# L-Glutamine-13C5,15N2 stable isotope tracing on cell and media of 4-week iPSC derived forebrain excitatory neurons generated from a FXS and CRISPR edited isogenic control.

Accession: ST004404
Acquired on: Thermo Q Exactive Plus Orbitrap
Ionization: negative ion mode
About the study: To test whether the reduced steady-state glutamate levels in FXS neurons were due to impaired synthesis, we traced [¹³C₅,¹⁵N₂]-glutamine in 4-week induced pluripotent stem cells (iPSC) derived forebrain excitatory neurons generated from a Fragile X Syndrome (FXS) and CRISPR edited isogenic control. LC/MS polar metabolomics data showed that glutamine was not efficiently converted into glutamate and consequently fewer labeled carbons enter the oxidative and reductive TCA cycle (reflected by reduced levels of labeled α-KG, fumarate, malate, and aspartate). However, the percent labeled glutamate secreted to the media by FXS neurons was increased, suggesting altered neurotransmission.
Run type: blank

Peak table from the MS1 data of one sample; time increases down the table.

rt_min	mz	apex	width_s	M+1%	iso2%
16.04	242.105	7.0e4	9	-	-
16.04	237.089	6.4e4	5	-	-
16.04	271.095	6.1e4	3	-	-
16.04	253.085	6.0e4	6	-	-
16.04	258.100	5.3e4	7	-	-
16.06	286.923	1.0e5	58	-	-
16.06	125.071	6.0e4	16	-	-
16.16	352.894	9.2e4	41	-	-
16.20	211.073	6.2e4	7	-	-
16.20	115.014	6.0e4	7	-	-
16.20	123.030	5.4e4	16	-	-
16.20	146.965	5.4e4	20	-	-
16.20	123.038	5.2e4	7	-	-
16.20	174.041	5.0e4	6	-	-
16.23	94.003	1.3e5	9	-	-
16.23	117.020	1.3e5	7	-	-
16.23	76.003	9.5e4	10	-	-
16.23	104.024	8.4e4	12	-	-
16.23	132.019	7.3e4	7	-	-
16.23	182.056	5.8e4	7	-	-
16.23	376.861	5.5e4	45	-	-
16.23	97.003	5.1e4	7	-	-
16.25	131.035	4.8e5	9	-	-
16.25	84.019	8.9e4	15	-	-
16.25	169.051	7.5e4	7	-	-
16.25	189.041	7.3e4	7	-	-
16.25	185.046	7.2e4	7	-	-
16.25	94.040	7.2e4	16	-	-
16.25	204.913	6.7e4	45	-	-
16.25	219.088	6.2e4	9	-	-
16.25	93.045	5.9e4	15	-	-
16.25	149.054	5.7e4	7	-	-
16.25	118.004	5.2e4	7	-	-
16.25	146.046	5.1e4	6	-	-
16.25	182.046	5.0e4	17	-	-
16.25	192.077	5.0e4	7	-	-
16.30	244.906	1.2e5	38	-	-
16.30	178.933	8.7e4	46	-	-
16.30	126.904	5.7e4	23	-	-
16.30	328.879	5.4e4	42	-	-
16.32	272.884	3.3e5	32	-	-
16.32	192.911	2.0e5	29	-	-
16.32	196.903	1.5e5	26	-	-
16.32	173.118	5.8e4	20	-	-
16.35	310.878	8.5e4	29	-	-
16.35	97.003	6.9e4	6	-	-
16.35	220.084	5.6e4	5	-	-
16.35	215.057	5.2e4	6	-	-
16.37	350.870	9.8e4	22	-	-
16.40	416.842	8.3e4	17	-	-
16.40	273.884	7.4e4	28	-	-
16.40	141.091	6.2e4	42	-	-
16.40	164.065	5.1e4	9	-	-
16.40	456.835	5.1e4	12	-	-
16.42	303.903	7.2e4	8	-	-
16.42	199.073	6.8e4	19	-	-
16.42	237.089	6.2e4	10	-	-
16.42	219.088	6.2e4	7	-	-
16.42	192.077	5.8e4	9	-	-
16.42	163.051	5.5e4	22	-	-
16.42	251.105	5.2e4	7	-	-
16.42	221.068	5.0e4	9	-	-
